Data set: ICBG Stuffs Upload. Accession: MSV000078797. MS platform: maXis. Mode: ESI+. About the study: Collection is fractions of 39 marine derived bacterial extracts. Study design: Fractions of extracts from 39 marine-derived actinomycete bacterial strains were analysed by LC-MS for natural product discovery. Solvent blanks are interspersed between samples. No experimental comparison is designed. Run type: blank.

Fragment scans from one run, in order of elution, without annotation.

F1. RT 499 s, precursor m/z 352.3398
major (over 33%):
225.0416
moderate (8 to 33%):
99.0625; 103.0419; 159.1403; 191.0061; 207.0325; 209.0136; 223.0607; 227.0288; 333.1454

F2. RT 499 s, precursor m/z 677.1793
major (over 33%):
677.1733
minor (up to 8%):
311.2905; 382.3490; 673.4937; 673.9430; 674.5696; 675.1378; 675.2468; 675.4651; 675.5361

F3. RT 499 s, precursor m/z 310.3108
major (over 33%):
294.1820; 295.1882
moderate (8 to 33%):
97.0670; 135.1200; 183.8973; 256.2219; 263.7627; 280.1646; 294.2291; 296.1925

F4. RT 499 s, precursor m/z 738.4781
major (over 33%):
735.5206; 736.5219; 738.4696
moderate (8 to 33%):
336.3252; 382.3464; 400.3593; 402.3548; 403.3542; 735.6313
minor (up to 8%):
736.6082

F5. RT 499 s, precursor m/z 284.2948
major (over 33%):
284.2936
moderate (8 to 33%):
58.0838; 130.1248; 156.1718; 196.9815; 200.1983; 201.2040; 254.1414; 268.9843; 271.1364

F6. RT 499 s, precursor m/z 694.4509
major (over 33%):
694.4454
moderate (8 to 33%):
691.4987; 692.4968
minor (up to 8%):
226.9592; 382.3483; 676.0991; 690.8656; 691.6010; 692.1183; 692.3599

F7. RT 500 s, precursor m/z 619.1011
major (over 33%):
617.4567
moderate (8 to 33%):
617.5306; 619.0957
minor (up to 8%):
202.1115; 208.0330; 209.0165; 225.0465; 285.3022; 299.0565; 307.2964

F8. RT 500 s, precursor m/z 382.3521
major (over 33%):
172.1513; 382.3493
minor (up to 8%):
120.0864; 130.1040; 146.1010; 148.1148; 170.1348; 173.1514; 174.1490; 340.3013

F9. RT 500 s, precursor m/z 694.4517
major (over 33%):
694.4476
moderate (8 to 33%):
691.4954; 692.4946
minor (up to 8%):
149.0427; 225.0431; 226.9539; 298.2599; 382.3529; 385.2323; 692.5915

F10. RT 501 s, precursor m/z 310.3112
major (over 33%):
294.1848; 295.1859
moderate (8 to 33%):
100.0776; 114.0979; 135.1165; 137.9370; 163.1435; 168.0872; 238.1215; 285.1334

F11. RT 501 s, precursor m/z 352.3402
major (over 33%):
191.0038; 207.0356; 223.0629; 225.0442
moderate (8 to 33%):
141.0959; 143.1320; 147.1106; 193.0359; 268.9713; 285.0067

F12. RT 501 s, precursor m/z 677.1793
major (over 33%):
677.1780
moderate (8 to 33%):
382.3516; 673.4498; 673.9369; 675.4819
minor (up to 8%):
149.0401; 380.2739; 641.9473; 674.5988; 675.5365

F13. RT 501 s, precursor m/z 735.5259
major (over 33%):
735.5230
moderate (8 to 33%):
402.3575
minor (up to 8%):
225.0462; 382.3446; 383.3439; 400.3635; 732.8063; 733.1488; 733.5060; 733.5389

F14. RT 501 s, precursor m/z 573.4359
major (over 33%):
573.4340
moderate (8 to 33%):
172.1515; 571.4009
minor (up to 8%):
129.0722; 190.0665; 246.1668; 248.1699; 290.1490; 570.4016; 571.1741

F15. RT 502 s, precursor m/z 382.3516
major (over 33%):
172.1512; 382.3482
moderate (8 to 33%):
148.1147; 170.1357; 173.1544; 340.3007
minor (up to 8%):
130.1065; 149.1180; 171.1396; 380.2932

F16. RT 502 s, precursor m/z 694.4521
major (over 33%):
691.4955; 694.4491
moderate (8 to 33%):
692.4963
minor (up to 8%):
149.0450; 207.0307; 223.0662; 298.2498; 385.2259; 462.9549; 691.6314

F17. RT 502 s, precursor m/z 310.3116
major (over 33%):
97.0973; 111.0807; 135.1165; 137.1325; 238.1246; 254.1922; 285.1333; 292.2992; 294.1854; 295.1860

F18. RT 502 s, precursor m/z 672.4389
major (over 33%):
672.4352
minor (up to 8%):
149.0435; 167.0500; 382.3458; 400.9920; 418.9997; 669.4258; 669.4750; 670.1048; 670.4513

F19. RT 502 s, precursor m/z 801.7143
major (over 33%):
382.3487; 402.3566
moderate (8 to 33%):
172.1520; 383.3513; 400.3588; 401.3629; 403.3574
minor (up to 8%):
190.1612; 384.3481; 404.3572

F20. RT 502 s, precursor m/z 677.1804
major (over 33%):
677.1762
moderate (8 to 33%):
673.4412; 673.9315
minor (up to 8%):
382.3518; 544.4318; 672.9321; 674.4412; 674.9340; 675.1925; 675.4868

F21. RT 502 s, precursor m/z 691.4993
major (over 33%):
691.4959
minor (up to 8%):
365.7542; 385.2392; 559.3962; 688.4252; 688.4696; 688.5182; 689.1614; 689.4514; 689.5010

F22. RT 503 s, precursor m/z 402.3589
major (over 33%):
402.3571
moderate (8 to 33%):
172.1518; 382.3492; 383.3520
minor (up to 8%):
148.0951; 148.1125; 173.1519; 192.1567; 210.2192; 360.3085

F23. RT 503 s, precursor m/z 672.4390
major (over 33%):
672.4360
minor (up to 8%):
149.0464; 223.0595; 225.0404; 344.9738; 400.9811; 669.4291; 670.0959; 670.4459; 670.6049

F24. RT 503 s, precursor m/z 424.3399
major (over 33%):
128.0858; 133.0506; 149.0472; 167.0557; 195.9754; 198.0267; 281.0493; 385.2319; 395.9185; 424.3362

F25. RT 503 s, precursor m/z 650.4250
major (over 33%):
647.4704; 650.4225
moderate (8 to 33%):
648.3558; 648.4734
minor (up to 8%):
172.1513; 252.9860; 254.9621; 299.0168; 324.0877; 648.1929

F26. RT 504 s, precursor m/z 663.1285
major (over 33%):
661.4837; 663.1227
minor (up to 8%):
149.0456; 325.2872; 382.3400; 535.3284; 659.4445; 660.4731; 661.1360; 661.1818

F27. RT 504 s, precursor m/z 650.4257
major (over 33%):
647.4702; 650.4221
moderate (8 to 33%):
648.4736
minor (up to 8%):
172.1489; 225.0415; 270.9884; 324.0905; 647.1693; 648.1760; 648.3599

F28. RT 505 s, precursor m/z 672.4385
major (over 33%):
672.4351
minor (up to 8%):
223.0675; 225.0435; 285.0119; 534.9799; 669.4257; 669.4741; 669.7642; 670.1086; 670.4449

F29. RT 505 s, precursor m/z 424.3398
major (over 33%):
133.0479; 149.0428; 167.0576; 424.3364
moderate (8 to 33%):
129.0970; 166.1260; 356.1811; 386.2401; 403.2564; 420.1725

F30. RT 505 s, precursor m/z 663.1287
major (over 33%):
661.4844; 663.1243
minor (up to 8%):
229.0045; 325.2901; 382.3492; 537.9493; 628.4067; 628.9038; 660.4064; 660.4554

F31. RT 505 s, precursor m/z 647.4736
major (over 33%):
647.4698
minor (up to 8%):
149.0463; 172.1519; 177.1093; 310.3068; 643.4560; 645.2065; 645.4747; 645.4847; 645.5516

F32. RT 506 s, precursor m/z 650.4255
major (over 33%):
650.4226
moderate (8 to 33%):
647.4718; 648.4707
minor (up to 8%):
172.1494; 225.0418; 268.9972; 270.9925; 325.0902; 648.1884; 648.3565

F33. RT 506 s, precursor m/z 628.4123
major (over 33%):
628.4086
minor (up to 8%):
225.0455; 266.9953; 285.0097; 355.0714; 373.0881; 382.3496; 383.3511; 626.4341; 626.4910

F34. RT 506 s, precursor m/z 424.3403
major (over 33%):
49.9682; 133.0471; 149.0453; 167.0525; 170.9687; 184.1333; 190.1926; 242.2849; 266.0768; 424.3374

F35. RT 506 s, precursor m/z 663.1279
major (over 33%):
661.4861; 663.1212
moderate (8 to 33%):
628.4141
minor (up to 8%):
382.3471; 606.3865; 628.9118; 659.7743; 660.4606; 661.1716; 661.6096

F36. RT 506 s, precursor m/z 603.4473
major (over 33%):
603.4422
minor (up to 8%):
133.0861; 149.0435; 193.0201; 331.1740; 382.3494; 600.4469; 600.5051; 601.1824; 601.4532

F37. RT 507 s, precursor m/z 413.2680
major (over 33%):
172.1462; 285.0034; 396.3678; 397.3630
moderate (8 to 33%):
160.1403; 166.0850; 172.1851; 189.0092; 268.9661; 333.9589

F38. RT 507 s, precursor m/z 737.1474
major (over 33%):
402.3546; 403.3595; 737.1407
moderate (8 to 33%):
149.0425; 735.4980
minor (up to 8%):
146.0971; 358.3013; 733.5316; 734.5307; 735.2059

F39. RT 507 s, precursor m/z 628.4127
major (over 33%):
628.4094
minor (up to 8%):
138.1285; 225.0402; 266.9948; 285.0052; 355.0682; 359.0201; 377.2204; 382.3567; 626.4147

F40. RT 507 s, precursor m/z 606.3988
major (over 33%):
606.3955
moderate (8 to 33%):
603.4448; 604.4482
minor (up to 8%):
252.9828; 267.0005; 270.2744; 270.9944; 285.0090; 382.3527; 604.1540

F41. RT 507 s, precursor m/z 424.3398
major (over 33%):
95.0842; 138.1265; 149.0465; 166.1216; 240.2708; 242.2830; 424.3379
moderate (8 to 33%):
133.0480; 241.2676; 243.2856

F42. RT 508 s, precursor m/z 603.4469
major (over 33%):
603.4423
moderate (8 to 33%):
601.4233; 601.4549
minor (up to 8%):
144.0766; 207.0320; 313.0466; 569.3025; 583.4038; 591.3651; 601.3556

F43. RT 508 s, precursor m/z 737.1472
major (over 33%):
402.3563; 403.3604; 737.1418
moderate (8 to 33%):
404.3580; 735.5123
minor (up to 8%):
149.0417; 358.2988; 734.5203; 734.5419; 735.4785

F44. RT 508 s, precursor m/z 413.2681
major (over 33%):
172.1472; 312.3223; 396.3657; 397.3646
moderate (8 to 33%):
119.0936; 134.9940; 149.1002; 189.0165; 285.0050; 411.3259

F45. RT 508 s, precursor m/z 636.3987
major (over 33%):
149.0453; 283.2590; 299.0622; 534.9678; 535.9608; 633.1501; 633.4283; 634.1467; 634.4313; 636.4014

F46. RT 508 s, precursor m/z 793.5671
major (over 33%):
793.5617
moderate (8 to 33%):
172.1473; 791.5863
minor (up to 8%):
149.0449; 263.1323; 299.0530; 393.2951; 402.3586; 424.3300; 727.0596

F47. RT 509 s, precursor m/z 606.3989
major (over 33%):
606.3959
minor (up to 8%):
172.1516; 252.9848; 268.9819; 270.9879; 285.0099; 382.3474; 383.3534; 603.4371; 604.4317

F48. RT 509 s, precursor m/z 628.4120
major (over 33%):
628.4081
minor (up to 8%):
147.0648; 172.1491; 267.0039; 270.9875; 285.0077; 299.0664; 342.0026; 356.0710; 382.3494

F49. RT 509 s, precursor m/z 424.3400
major (over 33%):
121.0995; 133.0502; 138.1271; 166.1239; 242.2814; 243.2865; 380.3929; 424.3370
moderate (8 to 33%):
240.2684; 310.3040

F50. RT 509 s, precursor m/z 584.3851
major (over 33%):
584.3829
minor (up to 8%):
255.2290; 283.2628; 284.2614; 297.0096; 313.0431; 434.4640; 578.8195; 581.3605; 582.5447

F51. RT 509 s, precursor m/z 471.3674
major (over 33%):
471.3647
moderate (8 to 33%):
270.9908; 382.3502
minor (up to 8%):
144.1194; 149.0434; 151.0222; 172.1504; 268.9796; 270.2760; 285.0084

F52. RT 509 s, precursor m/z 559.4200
major (over 33%):
559.4177
moderate (8 to 33%):
234.1320; 281.2946; 430.3589; 557.4064
minor (up to 8%):
223.0639; 225.0394; 225.0625; 282.2822; 430.3093

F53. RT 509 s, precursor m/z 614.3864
major (over 33%):
210.2155; 255.2342; 283.2827; 341.2219; 383.3737; 385.3447; 445.0385; 519.9273; 612.4089; 614.3938

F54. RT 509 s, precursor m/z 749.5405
major (over 33%):
749.5363
moderate (8 to 33%):
385.2350
minor (up to 8%):
226.2173; 299.0549; 343.3961; 382.3512; 413.2572; 534.9697; 747.2343; 747.4476

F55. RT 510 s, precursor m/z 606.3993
major (over 33%):
606.3967
minor (up to 8%):
172.1505; 266.9988; 268.9781; 270.2784; 285.0081; 382.3516; 604.3973; 604.4523; 604.8956

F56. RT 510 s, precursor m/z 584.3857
major (over 33%):
584.3831
minor (up to 8%):
240.2805; 255.2310; 283.0398; 283.2641; 285.2881; 297.0137; 581.4102; 582.3966; 582.4159

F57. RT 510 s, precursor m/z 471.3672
major (over 33%):
471.3644
moderate (8 to 33%):
382.3498
minor (up to 8%):
151.0265; 167.0511; 195.0844; 223.1153; 252.9799; 270.2751; 270.9917; 383.3467

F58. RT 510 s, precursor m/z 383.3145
major (over 33%):
383.3127
moderate (8 to 33%):
189.1712; 199.1561; 284.2926; 365.2677
minor (up to 8%):
133.1040; 162.1318; 268.9780; 278.1768; 341.1817

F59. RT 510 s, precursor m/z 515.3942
major (over 33%):
515.3918
moderate (8 to 33%):
513.3760
minor (up to 8%):
261.0283; 290.2914; 298.9398; 309.1609; 340.2802; 419.3295; 434.1204; 513.4570

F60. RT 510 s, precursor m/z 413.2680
major (over 33%):
172.1526; 396.3640; 397.3712
moderate (8 to 33%):
103.0642; 151.0244; 160.1177; 189.0155; 301.1340; 320.2579; 411.3031

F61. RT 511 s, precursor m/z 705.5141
major (over 33%):
705.5106
minor (up to 8%):
47.0707; 270.0258; 339.2819; 422.2337; 460.9509; 536.9625; 643.4498; 703.4816; 703.5015

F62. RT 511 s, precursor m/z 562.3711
major (over 33%):
562.3689
moderate (8 to 33%):
559.4152
minor (up to 8%):
176.0593; 207.0337; 207.0698; 225.0453; 234.1350; 281.2950; 356.2933; 430.3557

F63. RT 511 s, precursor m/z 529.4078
major (over 33%):
529.4055
moderate (8 to 33%):
130.1580
minor (up to 8%):
167.0553; 261.1696; 285.0213; 312.9730; 327.0007; 330.9564; 395.1501; 527.3884

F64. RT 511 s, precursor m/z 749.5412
major (over 33%):
749.5387
moderate (8 to 33%):
747.5198
minor (up to 8%):
219.1714; 227.1256; 359.0168; 367.3712; 385.2365; 413.2663; 563.3737; 738.7020

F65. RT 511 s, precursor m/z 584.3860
major (over 33%):
584.3834
minor (up to 8%):
144.0758; 198.1360; 255.2275; 256.2349; 285.0118; 313.0486; 554.1520; 582.3933; 582.6134

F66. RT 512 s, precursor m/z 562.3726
major (over 33%):
562.3702
minor (up to 8%):
199.0912; 207.0717; 223.0661; 234.1328; 281.2932; 282.2794; 430.3534; 544.4005; 559.4067

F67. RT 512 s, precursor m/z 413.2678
major (over 33%):
122.0391; 149.0503; 151.0207; 172.1496; 184.1537; 285.0144; 367.3191; 396.3614; 397.3655; 411.3241

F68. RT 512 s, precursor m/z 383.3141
major (over 33%):
383.3136
moderate (8 to 33%):
151.0291; 154.0768; 184.1078; 222.1844; 222.7449; 262.9691; 303.1212; 340.1432; 340.2930

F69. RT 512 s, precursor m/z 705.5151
major (over 33%):
705.5135
minor (up to 8%):
169.0400; 172.1463; 386.1714; 535.9963; 563.3786; 703.4598; 703.5034; 703.6906; 703.7751

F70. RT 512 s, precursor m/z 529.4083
major (over 33%):
529.4048
minor (up to 8%):
180.1445; 204.1227; 223.0663; 253.8438; 270.9935; 330.9581; 526.8652; 527.3015; 527.3920

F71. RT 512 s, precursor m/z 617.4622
major (over 33%):
617.4603
moderate (8 to 33%):
615.4390
minor (up to 8%):
285.3159; 352.0431; 391.1629; 584.3776; 584.8830; 585.3643; 614.4075; 615.6127

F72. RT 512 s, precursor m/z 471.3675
major (over 33%):
149.0455; 172.1499; 270.2753; 270.9906; 382.3507; 471.3632
moderate (8 to 33%):
135.0308; 151.0227; 195.0875; 202.1063

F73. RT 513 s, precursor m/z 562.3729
major (over 33%):
562.3691
minor (up to 8%):
223.0605; 282.2820; 313.1987; 356.3030; 430.3512; 559.4006; 560.3687; 560.4364; 560.5146

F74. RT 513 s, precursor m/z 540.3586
major (over 33%):
540.3561
minor (up to 8%):
160.1152; 207.0735; 227.0927; 301.0786; 396.2908; 537.3504; 538.3198; 538.3989; 538.6003

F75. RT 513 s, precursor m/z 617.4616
major (over 33%):
617.4582
minor (up to 8%):
225.0437; 283.0532; 285.2621; 364.2616; 379.2523; 614.4567; 614.5956; 615.2079; 615.4271

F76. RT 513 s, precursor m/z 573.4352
major (over 33%):
573.4323
moderate (8 to 33%):
571.4086
minor (up to 8%):
172.1520; 207.0698; 223.0692; 246.1740; 263.1327; 279.1246; 365.2221; 540.8577

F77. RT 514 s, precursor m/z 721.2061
major (over 33%):
721.2034
moderate (8 to 33%):
717.5527; 718.5637; 719.5168
minor (up to 8%):
133.0513; 284.9935; 577.0093; 718.3848; 718.7883; 719.4024

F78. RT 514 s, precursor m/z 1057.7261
major (over 33%):
1057.7198
minor (up to 8%):
663.1151; 664.1294; 665.1277; 667.1334; 1046.4893; 1054.1664; 1055.1226; 1055.1985; 1056.1404

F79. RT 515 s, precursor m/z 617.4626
major (over 33%):
617.4577
minor (up to 8%):
136.0541; 213.1402; 219.1730; 299.0598; 379.2447; 499.3571; 562.3588; 614.4109; 615.4413

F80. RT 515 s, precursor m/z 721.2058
major (over 33%):
721.2024
moderate (8 to 33%):
536.9690; 540.3567; 717.5605; 718.2372; 718.4652; 718.5631; 719.2122; 719.2460; 719.5402

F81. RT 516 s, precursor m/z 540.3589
major (over 33%):
540.3561
minor (up to 8%):
177.1144; 217.0829; 281.1856; 303.1466; 377.2200; 460.4037; 529.6014; 538.3882; 538.5609

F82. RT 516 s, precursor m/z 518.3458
major (over 33%):
518.3418
minor (up to 8%):
120.0437; 191.0873; 271.1635; 311.1852; 386.0572; 423.3531; 429.3227; 516.4003; 516.5098

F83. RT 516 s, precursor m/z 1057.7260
major (over 33%):
1057.7159
minor (up to 8%):
638.3161; 664.1268; 665.1070; 1054.7629; 1055.1045; 1055.1829; 1055.6934; 1055.7659; 1056.1090

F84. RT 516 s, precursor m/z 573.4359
major (over 33%):
573.4335
minor (up to 8%):
172.1474; 209.0415; 246.1712; 311.2966; 365.2707; 444.3641; 525.2689; 570.3650; 571.4102

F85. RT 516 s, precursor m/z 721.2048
major (over 33%):
721.2014
moderate (8 to 33%):
172.1472; 381.2958; 718.5603; 719.2092; 719.2490; 719.4630; 719.5109; 719.5656
minor (up to 8%):
692.4740

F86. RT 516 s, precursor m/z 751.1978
major (over 33%):
749.5374; 751.1920
moderate (8 to 33%):
413.2617; 747.5073
minor (up to 8%):
223.0679; 301.1393; 302.1479; 353.2977; 414.2705; 748.5018

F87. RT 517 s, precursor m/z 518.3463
major (over 33%):
518.3437
minor (up to 8%):
127.0427; 130.1572; 146.0890; 188.1440; 311.1772; 330.9674; 341.2442; 515.4073; 516.4158

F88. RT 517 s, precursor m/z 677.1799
major (over 33%):
677.1750
moderate (8 to 33%):
321.3137; 338.3389; 382.3470; 675.4949
minor (up to 8%):
149.0443; 149.1321; 303.3001; 339.3393; 544.4415

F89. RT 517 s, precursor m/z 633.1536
major (over 33%):
633.1482
moderate (8 to 33%):
223.0582; 225.0400; 299.0562; 308.1522; 361.0142; 400.9812; 504.3691; 631.4651; 631.5852

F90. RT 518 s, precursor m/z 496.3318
major (over 33%):
172.1516; 270.3131; 494.5649; 496.3298
moderate (8 to 33%):
149.0443; 177.1677; 189.1635; 212.1136; 271.3123; 456.4113

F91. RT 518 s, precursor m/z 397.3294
major (over 33%):
397.3276
moderate (8 to 33%):
94.8609; 102.0783; 120.1048; 135.1001; 145.0793; 148.0888; 280.1530; 323.2579; 382.3458

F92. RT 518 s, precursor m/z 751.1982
major (over 33%):
749.5364; 751.1933
moderate (8 to 33%):
172.1497; 173.1542; 385.1826; 413.2687; 747.4952; 748.5193; 748.5348; 749.2119

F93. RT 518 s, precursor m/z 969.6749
major (over 33%):
969.6689
moderate (8 to 33%):
967.6881
minor (up to 8%):
172.1501; 965.1572; 966.0514; 966.1538; 967.0457; 967.1603; 968.0407; 968.1548

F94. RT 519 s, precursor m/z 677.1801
major (over 33%):
677.1753
moderate (8 to 33%):
338.3412; 382.3494; 675.4952
minor (up to 8%):
100.0764; 121.0977; 223.0652; 303.3060; 321.3083; 339.3415

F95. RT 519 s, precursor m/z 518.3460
major (over 33%):
518.3391
moderate (8 to 33%):
181.0876; 191.1041; 335.2319; 352.7295; 385.1947; 413.2760; 511.1370; 515.3710; 516.3842

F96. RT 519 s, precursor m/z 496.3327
major (over 33%):
172.1503; 494.5634; 496.3269
moderate (8 to 33%):
151.0223; 169.0450; 177.1612; 189.1637; 190.1637; 212.1206; 494.3381

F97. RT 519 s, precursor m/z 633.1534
major (over 33%):
633.1463
moderate (8 to 33%):
149.0445; 176.0560; 219.1717; 226.0379; 234.1414; 282.2506; 308.1524; 310.0248; 631.4695

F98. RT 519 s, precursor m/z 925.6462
major (over 33%):
925.6421
minor (up to 8%):
172.1527; 344.9998; 791.0020; 922.0170; 922.1109; 923.0190; 923.1212; 923.6643; 924.1162

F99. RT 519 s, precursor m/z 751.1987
major (over 33%):
749.5352; 751.1934
moderate (8 to 33%):
413.2692; 748.5253
minor (up to 8%):
301.1398; 497.2870; 748.1910; 748.5983; 749.4396; 749.6287

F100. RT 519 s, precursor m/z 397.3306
major (over 33%):
397.3294
moderate (8 to 33%):
105.0686; 109.0968; 134.0899; 145.0762; 146.0394; 234.9928; 254.9630; 271.0362; 394.2388

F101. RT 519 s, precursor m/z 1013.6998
major (over 33%):
1013.6915
moderate (8 to 33%):
299.0582; 614.3862; 1010.0745; 1010.2004; 1011.0815; 1011.7203; 1012.0099; 1012.0700; 1012.1568

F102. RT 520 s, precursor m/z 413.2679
major (over 33%):
149.0438; 172.1524; 189.0150; 190.0160; 250.9689; 301.1426; 372.8694; 396.3637; 397.3708; 413.2690

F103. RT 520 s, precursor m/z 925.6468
major (over 33%):
925.6438
minor (up to 8%):
172.1519; 460.9577; 922.0138; 922.0985; 922.1605; 922.6089; 923.0071; 923.1243; 923.6483

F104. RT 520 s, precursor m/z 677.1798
major (over 33%):
677.1752
moderate (8 to 33%):
338.3402; 675.4739
minor (up to 8%):
210.0370; 268.2661; 303.3072; 321.3122; 322.3189; 339.3517; 382.3497

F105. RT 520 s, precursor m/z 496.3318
major (over 33%):
172.1500; 189.1656; 494.5671; 496.3326
moderate (8 to 33%):
130.1047; 149.0422; 177.1673; 212.1151; 270.3155; 494.4758

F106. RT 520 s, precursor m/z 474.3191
major (over 33%):
172.1509; 268.9778; 270.2811; 270.9914; 382.3496; 383.3507
moderate (8 to 33%):
149.0424; 172.1130; 177.0753; 210.2223

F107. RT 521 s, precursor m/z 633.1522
major (over 33%):
216.1284; 308.1513; 631.4699; 633.1535
moderate (8 to 33%):
150.0458; 337.2252; 363.1654; 412.3138; 544.4445; 573.4396

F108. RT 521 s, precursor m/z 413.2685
major (over 33%):
301.1377; 396.3653; 397.3736
moderate (8 to 33%):
139.0743; 149.0949; 172.1500; 200.1731; 252.9805; 411.2988; 413.2625

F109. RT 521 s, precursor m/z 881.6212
major (over 33%):
881.6170
minor (up to 8%):
149.0424; 172.1533; 254.1732; 382.3503; 438.0484; 471.1086; 496.3564; 878.9261; 879.5954

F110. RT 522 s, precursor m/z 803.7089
major (over 33%):
402.3564
moderate (8 to 33%):
403.3584; 413.2655
minor (up to 8%):
358.2916; 404.3593; 414.2687

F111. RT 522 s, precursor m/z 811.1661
major (over 33%):
413.2657; 424.3371; 811.1625
moderate (8 to 33%):
172.1526; 269.0138; 301.1419; 404.3485; 414.2700; 425.3438; 809.5399

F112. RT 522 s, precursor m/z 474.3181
major (over 33%):
151.0223; 270.2771; 270.9933; 382.3498
moderate (8 to 33%):
169.0329; 172.1144; 172.1535; 223.1177; 268.9763; 383.3498

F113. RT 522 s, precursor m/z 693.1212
major (over 33%):
691.4761; 693.1193
moderate (8 to 33%):
225.0433; 360.3184; 485.3300; 689.4615; 689.5048; 690.5060; 691.4161; 691.4283

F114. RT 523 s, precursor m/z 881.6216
major (over 33%):
881.6154
minor (up to 8%):
382.3508; 413.2635; 477.3967; 478.3807; 495.1833; 878.9055; 879.0805; 879.2138; 879.6130

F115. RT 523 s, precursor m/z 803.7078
major (over 33%):
402.3557; 403.3581
moderate (8 to 33%):
404.3570; 413.2656
minor (up to 8%):
358.2917; 414.2658

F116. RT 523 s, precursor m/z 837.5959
major (over 33%):
837.5892
minor (up to 8%):
149.0488; 172.1476; 382.3497; 459.3937; 459.9607; 489.0736; 835.2078; 835.2610; 835.5851

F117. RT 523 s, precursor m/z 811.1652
major (over 33%):
413.2632; 424.3372; 811.1572
moderate (8 to 33%):
172.1524; 301.1336; 403.3520; 405.3546; 423.3377; 425.3405; 809.5345

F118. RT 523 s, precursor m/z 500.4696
major (over 33%):
172.1512; 402.3521
moderate (8 to 33%):
135.0294; 148.1148; 151.0256; 173.1548; 403.3614; 456.4008; 498.3493
minor (up to 8%):
228.2386
